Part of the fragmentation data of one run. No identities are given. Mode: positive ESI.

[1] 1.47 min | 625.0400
#Peak m/z,norm. int.
393.9702,23
413.9770,16
455.9871,17
475.9929,23
477.9898,45
540.0056,110
541.0085,17
558.0158,37
622.0285,999
623.0313,170

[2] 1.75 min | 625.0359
#Peak m/z,norm. int.
393.9707,26
415.9718,15
455.9875,18
475.9940,21
477.9901,44
540.0062,115
541.0095,17
558.0166,33
622.0288,999
623.0321,183

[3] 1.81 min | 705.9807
#Peak m/z,norm. int.
582.0248,68
602.0169,183
622.0312,49
644.0109,999
645.0201,117
685.9754,72
705.9764,408

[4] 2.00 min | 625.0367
#Peak m/z,norm. int.
393.9713,23
415.9729,15
455.9879,21
475.9947,23
477.9895,39
540.0065,115
541.0087,16
558.0174,37
622.0289,999
623.0319,177

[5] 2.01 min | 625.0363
#Peak m/z,norm. int.
331.9533,17
393.9704,29
413.9770,20
455.9869,26
475.9928,30
477.9892,46
540.0060,124
558.0168,41
622.0289,999
623.0309,168

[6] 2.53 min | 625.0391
#Peak m/z,norm. int.
393.9713,33
413.9778,18
415.9725,18
455.9875,24
475.9930,31
477.9889,52
540.0061,124
558.0167,42
622.0284,999
623.0317,173

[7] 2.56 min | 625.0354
#Peak m/z,norm. int.
393.9693,27
415.9731,16
455.9881,22
475.9951,24
477.9889,44
540.0063,115
541.0081,17
558.0169,38
622.0286,999
623.0318,172

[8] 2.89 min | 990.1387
#Peak m/z,norm. int.
158.9620,24
369.1156,999
370.1198,153
371.1163,22
387.1261,49
644.0111,172
644.9992,26

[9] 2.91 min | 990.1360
#Peak m/z,norm. int.
369.1164,999
370.1198,143
371.1203,48
387.1306,37
644.0096,140
645.0084,25

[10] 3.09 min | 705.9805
#Peak m/z,norm. int.
602.0237,134
644.0112,999
645.0074,129
685.9714,55
705.9830,293

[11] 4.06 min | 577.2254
#Peak m/z,norm. int.
446.1893,31
577.2268,999

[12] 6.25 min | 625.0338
#Peak m/z,norm. int.
393.9705,22
413.9773,14
415.9724,16
455.9882,22
475.9950,24
477.9903,44
540.0062,117
558.0180,38
622.0289,999
623.0317,178

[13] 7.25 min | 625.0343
#Peak m/z,norm. int.
393.9716,32
413.9782,18
415.9727,19
455.9881,26
475.9935,29
477.9904,46
540.0066,124
558.0184,41
622.0288,999
623.0319,176

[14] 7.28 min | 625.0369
#Peak m/z,norm. int.
393.9712,26
413.9771,17
455.9876,21
475.9955,26
477.9891,44
540.0066,120
541.0081,16
558.0183,34
622.0289,999
623.0320,172

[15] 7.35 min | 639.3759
#Peak m/z,norm. int.
637.3700,116
639.3723,999

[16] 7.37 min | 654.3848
#Peak m/z,norm. int.
365.1341,46
382.8599,41
421.2418,42
610.0281,50
652.3936,43
654.3846,999

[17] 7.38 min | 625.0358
#Peak m/z,norm. int.
393.9709,27
455.9873,25
475.9935,23
477.9893,46
540.0062,110
541.0092,15
558.0170,38
622.0287,999
623.0317,169
625.0323,16

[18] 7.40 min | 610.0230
#Peak m/z,norm. int.
166.0906,37
407.2087,57
451.2234,38
495.2613,49
565.9954,45
566.3292,38
607.3790,40
608.0173,64
608.3466,48
610.0220,999

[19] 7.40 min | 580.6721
#Peak m/z,norm. int.
133.0847,37
144.0768,33
451.2349,42
578.3721,33
578.6732,53
579.0010,86
580.6738,999

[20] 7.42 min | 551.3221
#Peak m/z,norm. int.
133.0859,41
184.0749,150
185.0767,36
247.2085,41
253.1416,36
290.2091,45
549.3139,116
549.3690,42
551.3210,999

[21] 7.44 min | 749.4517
#Peak m/z,norm. int.
121.0629,27
158.9631,17
177.1113,17
291.2312,15
747.4208,20
749.4492,999

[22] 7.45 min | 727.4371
#Peak m/z,norm. int.
122.0695,21
124.0792,19
133.0845,40
189.1099,17
227.1230,20
407.2006,16
724.4374,26
725.4219,40
727.4354,999

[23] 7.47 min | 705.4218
#Peak m/z,norm. int.
133.0858,41
155.0982,16
177.1121,25
641.3599,19
644.0128,28
702.4013,19
705.4214,999

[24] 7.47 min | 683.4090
#Peak m/z,norm. int.
144.0761,17
184.0704,20
247.2020,17
407.1998,19
495.2712,17
639.2825,42
640.2885,25
681.4102,28
683.4077,999

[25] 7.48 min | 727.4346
#Peak m/z,norm. int.
85.1030,46
184.0725,51
227.1275,29
724.9285,40
727.4329,999

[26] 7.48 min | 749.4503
#Peak m/z,norm. int.
144.0764,57
749.4452,999

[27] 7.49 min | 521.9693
#Peak m/z,norm. int.
88.0423,39
95.0847,51
98.9836,60
155.0103,123
173.0190,95
184.0721,187
341.3041,999
342.3047,43
354.2985,174
521.9710,57

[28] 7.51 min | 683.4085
#Peak m/z,norm. int.
123.1177,31
133.0867,64
639.2841,47
681.3849,34
681.4304,42
683.4083,999

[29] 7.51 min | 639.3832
#Peak m/z,norm. int.
361.1896,44
639.3796,999

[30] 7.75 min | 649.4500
#Peak m/z,norm. int.
184.0734,104
463.3012,36
646.3881,53
647.4374,33
649.4514,999

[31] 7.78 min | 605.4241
#Peak m/z,norm. int.
262.9252,32
602.2087,23
602.8640,24
603.3209,27
605.4233,999

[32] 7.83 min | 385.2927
#Peak m/z,norm. int.
324.3279,131
385.2922,999

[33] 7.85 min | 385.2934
#Peak m/z,norm. int.
263.0791,43
324.3307,281
325.3307,61
385.2936,999

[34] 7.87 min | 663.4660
#Peak m/z,norm. int.
136.0608,53
184.0719,149
661.4004,45
663.4628,999

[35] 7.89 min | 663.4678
#Peak m/z,norm. int.
184.0723,105
622.0157,46
663.4659,999

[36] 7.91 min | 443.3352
#Peak m/z,norm. int.
153.0870,36
443.3332,999

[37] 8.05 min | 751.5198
#Peak m/z,norm. int.
749.4089,49
749.4490,88
751.5198,999

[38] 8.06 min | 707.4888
#Peak m/z,norm. int.
184.0720,46
705.4271,32
707.4924,999

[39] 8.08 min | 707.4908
#Peak m/z,norm. int.
184.0744,61
275.2022,23
351.2221,21
705.4143,28
707.4919,999

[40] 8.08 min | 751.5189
#Peak m/z,norm. int.
184.0735,74
748.4851,60
749.4364,115
751.5167,999

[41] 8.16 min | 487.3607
#Peak m/z,norm. int.
263.0482,41
305.1546,7
319.1101,80
320.1122,21
375.1714,113
376.1755,30
431.2346,13
487.3609,999

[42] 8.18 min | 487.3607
#Peak m/z,norm. int.
263.0458,58
264.0541,8
305.1593,8
319.1084,67
320.1109,16
375.1720,146
376.1749,37
431.2334,12
432.2391,5
487.3607,999

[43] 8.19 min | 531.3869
#Peak m/z,norm. int.
123.0438,7
531.3876,999

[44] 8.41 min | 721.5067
#Peak m/z,norm. int.
184.0735,432
310.9291,58
378.9166,49
519.2584,56
719.4379,145
721.5074,999

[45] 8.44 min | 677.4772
#Peak m/z,norm. int.
184.0716,156
185.0796,35
200.9491,37
677.4802,999

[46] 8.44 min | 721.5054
#Peak m/z,norm. int.
184.0728,217
203.1777,52
519.2599,49
719.4365,153
721.5089,999

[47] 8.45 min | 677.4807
#Peak m/z,norm. int.
184.0734,365
200.9561,23
675.3843,19
677.4811,999

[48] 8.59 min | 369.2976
#Peak m/z,norm. int.
368.4230,146
369.2978,999
369.4274,49

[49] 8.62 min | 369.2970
#Peak m/z,norm. int.
111.0428,53
324.3272,78
369.2966,999

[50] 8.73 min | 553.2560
#Peak m/z,norm. int.
298.3474,31
419.1833,29
550.5728,20
550.6287,647
551.3542,15
551.6336,453
553.2557,999

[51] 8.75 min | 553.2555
#Peak m/z,norm. int.
181.0795,21
298.3477,55
299.3506,20
419.1825,88
550.6285,991
551.3541,23
551.6344,591
553.2569,999

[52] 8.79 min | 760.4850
#Peak m/z,norm. int.
184.0720,51
226.9532,54
760.4856,999

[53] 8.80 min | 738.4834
#Peak m/z,norm. int.
128.9516,27
134.0901,30
184.0715,31
264.9305,25
735.4706,44
735.5359,38
736.5234,35
738.4724,999

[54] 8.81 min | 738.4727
#Peak m/z,norm. int.
144.0762,33
184.0758,52
735.4536,45
735.5001,58
738.4734,999

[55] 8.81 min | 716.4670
#Peak m/z,norm. int.
226.9512,21
227.1278,27
716.4610,999

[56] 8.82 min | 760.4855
#Peak m/z,norm. int.
216.9225,55
666.8354,51
760.4862,999

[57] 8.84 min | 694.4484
#Peak m/z,norm. int.
89.0615,22
123.1170,18
166.0902,19
226.9516,39
247.1647,18
691.4933,37
692.4889,22
694.4474,999

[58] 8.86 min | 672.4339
#Peak m/z,norm. int.
200.9531,24
216.9185,13
227.1267,12
672.4341,999

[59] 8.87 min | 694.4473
#Peak m/z,norm. int.
90.9748,23
133.0866,38
226.9493,29
691.4926,169
692.4435,24
692.4890,65
694.4474,999

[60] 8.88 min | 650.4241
#Peak m/z,norm. int.
117.0926,12
144.0748,12
200.9547,22
283.2649,13
647.4641,18
647.6229,12
648.4754,16
650.4211,999

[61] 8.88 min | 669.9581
#Peak m/z,norm. int.
226.9530,350
283.2598,575
311.2931,999
312.3011,334
333.1874,377
427.3403,307

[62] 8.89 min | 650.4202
#Peak m/z,norm. int.
133.0843,14
647.4698,124
648.4715,48
650.4213,999

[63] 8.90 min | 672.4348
#Peak m/z,norm. int.
670.4547,21
672.4329,999

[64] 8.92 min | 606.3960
#Peak m/z,norm. int.
87.0431,14
133.0861,23
200.9545,36
216.9190,17
283.2589,34
359.2145,14
462.2796,14
603.4384,133
604.4457,73
606.3937,999

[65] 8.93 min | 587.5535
#Peak m/z,norm. int.
133.0866,56
177.1146,46
227.1331,46
411.3583,56
558.0206,137
584.3802,999
584.8835,890
585.3850,371
585.8878,158
587.5471,703

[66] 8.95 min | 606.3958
#Peak m/z,norm. int.
197.0793,17
200.9540,23
283.2658,16
603.3729,19
603.4460,127
604.3896,25
604.4500,66
606.3943,999

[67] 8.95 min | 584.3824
#Peak m/z,norm. int.
140.0722,19
183.0626,16
200.9570,13
209.0762,16
255.1158,14
475.9920,13
558.0207,33
581.3522,18
584.3805,999

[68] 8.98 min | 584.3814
#Peak m/z,norm. int.
123.0414,19
397.3684,37
558.0166,74
581.3880,38
584.3814,999

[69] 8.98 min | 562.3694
#Peak m/z,norm. int.
197.0783,24
281.2933,21
282.2769,42
299.3004,27
310.3075,83
559.1292,19
559.4172,126
559.5099,21
560.4221,58
562.3679,999

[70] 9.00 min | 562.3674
#Peak m/z,norm. int.
282.2818,178
283.2785,26
309.3246,51
310.3093,113
327.3356,38
559.1306,283
559.4236,114
560.1312,301
560.4246,53
562.3698,999

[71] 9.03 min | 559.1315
#Peak m/z,norm. int.
90.9775,41
357.0723,53
557.2800,40
559.1304,999

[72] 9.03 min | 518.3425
#Peak m/z,norm. int.
128.9552,39
209.0751,43
515.3959,224
516.3926,122
518.3416,999

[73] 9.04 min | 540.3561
#Peak m/z,norm. int.
200.9509,83
223.0647,48
224.0618,58
282.2832,70
285.0142,74
299.0645,62
355.0708,63
356.0745,93
537.3381,88
540.3551,999

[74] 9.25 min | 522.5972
#Peak m/z,norm. int.
298.3508,44
522.5975,999

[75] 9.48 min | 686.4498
#Peak m/z,norm. int.
177.0893,41
209.0824,40
233.0807,35
387.2477,55
686.4510,999

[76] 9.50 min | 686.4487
#Peak m/z,norm. int.
387.2505,63
415.2264,52
622.4544,48
684.4218,69
686.4500,999

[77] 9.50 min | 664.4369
#Peak m/z,norm. int.
123.0421,54
184.8891,58
200.9547,37
237.1177,47
283.2628,43
311.2937,144
387.2465,69
388.2501,36
661.4759,65
664.4368,999

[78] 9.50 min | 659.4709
#Peak m/z,norm. int.
95.0852,53
136.0631,88
213.1104,62
227.1287,62
387.2470,102
657.4734,82
659.4675,999

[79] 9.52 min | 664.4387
#Peak m/z,norm. int.
311.2938,190
387.2437,60
661.4626,81
662.4658,44
664.4377,999

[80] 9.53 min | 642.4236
#Peak m/z,norm. int.
153.0548,32
184.8901,47
209.0796,58
283.2632,73
284.2665,39
311.2962,85
312.3059,61
587.5518,31
639.6033,41
642.4224,999

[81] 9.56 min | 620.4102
#Peak m/z,norm. int.
393.9708,188
413.9778,115
415.9736,105
455.9873,160
475.9942,186
477.9895,356
540.0067,999
541.0087,112
558.0167,312
620.4085,113

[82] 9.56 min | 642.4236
#Peak m/z,norm. int.
181.0845,75
197.0762,44
283.2636,110
284.2737,78
295.1516,44
307.1548,43
311.2959,65
312.2961,53
639.3954,49
642.4208,999

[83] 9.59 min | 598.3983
#Peak m/z,norm. int.
123.0386,41
177.0896,46
184.8892,53
197.0733,35
282.2824,34
367.1801,33
595.5787,34
598.3975,999

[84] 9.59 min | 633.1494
#Peak m/z,norm. int.
223.0625,46
225.0394,29
235.1310,32
299.0721,27
355.0702,51
356.0680,44
357.0665,64
598.3968,65
598.9012,29
633.1500,999

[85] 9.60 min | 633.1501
#Peak m/z,norm. int.
223.0604,27
300.0569,38
311.2997,35
329.2474,26
355.0706,56
356.0715,39
357.0692,74
372.1049,26
631.4332,38
633.1490,999

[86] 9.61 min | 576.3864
#Peak m/z,norm. int.
253.1029,40
573.3757,97
573.4474,45
574.4400,43
576.3850,999

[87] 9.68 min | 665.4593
#Peak m/z,norm. int.
184.8920,85
283.2587,53
311.2928,354
312.2956,76
409.2193,116
439.1991,65
477.3546,90
662.4426,100
663.4268,102
665.4592,999

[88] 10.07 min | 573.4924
#Peak m/z,norm. int.
165.0513,57
571.4645,128
573.4928,999

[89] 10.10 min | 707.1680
#Peak m/z,norm. int.
123.0784,21
223.0929,23
284.8140,29
299.0616,24
341.0160,30
355.0705,45
356.0752,24
357.0655,34
361.0225,27
707.1700,999

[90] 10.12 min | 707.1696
#Peak m/z,norm. int.
123.0412,26
223.0634,25
284.8164,34
355.0622,29
356.0689,22
359.0372,27
372.1054,29
431.0842,40
705.4774,21
707.1680,999

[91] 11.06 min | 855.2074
#Peak m/z,norm. int.
223.0625,103
285.0079,113
299.0615,95
355.0673,264
356.0694,148
357.0717,157
358.0691,134
359.0281,152
431.0924,102
855.2057,999

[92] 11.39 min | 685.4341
#Peak m/z,norm. int.
123.0414,111
132.9868,83
181.0839,76
197.0769,114
209.0790,80
237.1098,87
351.1729,66
683.4406,113
683.6272,105
685.4346,999

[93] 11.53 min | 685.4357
#Peak m/z,norm. int.
123.0407,100
158.9624,61
197.0769,67
253.1411,56
255.1173,80
267.1218,65
313.1580,69
683.4276,121
683.5970,69
685.4324,999

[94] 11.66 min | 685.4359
#Peak m/z,norm. int.
181.0801,131
226.9517,100
235.0864,71
237.1121,96
253.1062,95
313.1635,78
683.3324,157
683.4381,192
683.5399,75
685.4365,999

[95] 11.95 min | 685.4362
#Peak m/z,norm. int.
685.4363,999

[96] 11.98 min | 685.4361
#Peak m/z,norm. int.
683.4327,6
685.4354,999

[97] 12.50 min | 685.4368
#Peak m/z,norm. int.
123.0422,141
158.9644,57
181.0826,82
191.0678,47
197.0774,60
223.0942,52
277.1424,46
683.3575,45
683.4496,81
685.4349,999

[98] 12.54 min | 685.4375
#Peak m/z,norm. int.
90.9772,58
137.0580,61
181.0773,44
197.0748,43
311.1481,39
341.1650,52
683.3576,55
683.4324,55
683.6344,57
685.4382,999

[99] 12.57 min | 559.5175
#Peak m/z,norm. int.
123.0442,44
158.9662,58
226.9490,36
235.1271,33
255.1175,38
557.2994,37
557.3566,43
557.4294,55
557.4995,42
559.5182,999

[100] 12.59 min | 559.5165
#Peak m/z,norm. int.
90.9763,61
123.0427,97
158.9661,41
181.0837,87
223.0925,45
251.1244,48
286.9937,48
557.4202,52
557.4978,53
559.5175,999

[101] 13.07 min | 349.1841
#Peak m/z,norm. int.
80.9494,34
223.0935,30
263.2055,40
291.1309,32
291.1529,31
293.1359,70
347.1658,142
349.1836,999

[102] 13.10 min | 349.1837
#Peak m/z,norm. int.
80.9476,39
162.9980,38
193.0804,38
235.0936,32
291.1176,35
291.1545,52
347.1694,111
347.2173,37
349.1845,999

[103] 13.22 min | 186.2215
#Peak m/z,norm. int.
98.9609,293
99.9684,84
114.9550,119
116.9715,999
117.9778,108
118.9670,390
126.9669,435
128.9629,137
148.9613,117
186.2195,75

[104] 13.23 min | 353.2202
#Peak m/z,norm. int.
124.0859,249
148.0870,486
149.0872,60
230.1099,41
230.1393,999
231.1419,155
258.8624,61

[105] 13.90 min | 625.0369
#Peak m/z,norm. int.
331.9548,14
393.9710,23
455.9873,21
475.9939,23
477.9898,40
540.0065,114
541.0089,14
558.0169,39
622.0286,999
623.0314,173

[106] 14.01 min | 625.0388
#Peak m/z,norm. int.
393.9711,19
415.9721,14
455.9879,21
475.9940,22
477.9896,41
540.0063,102
541.0086,14
558.0166,34
622.0287,999
623.0316,176

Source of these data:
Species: Homo sapiens
Instrument: maXis
Preparation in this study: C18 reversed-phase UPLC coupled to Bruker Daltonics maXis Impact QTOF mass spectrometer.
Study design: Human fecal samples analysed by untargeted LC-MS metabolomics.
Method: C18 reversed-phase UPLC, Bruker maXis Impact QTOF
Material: feces
Title: ONR - Human- QTOF
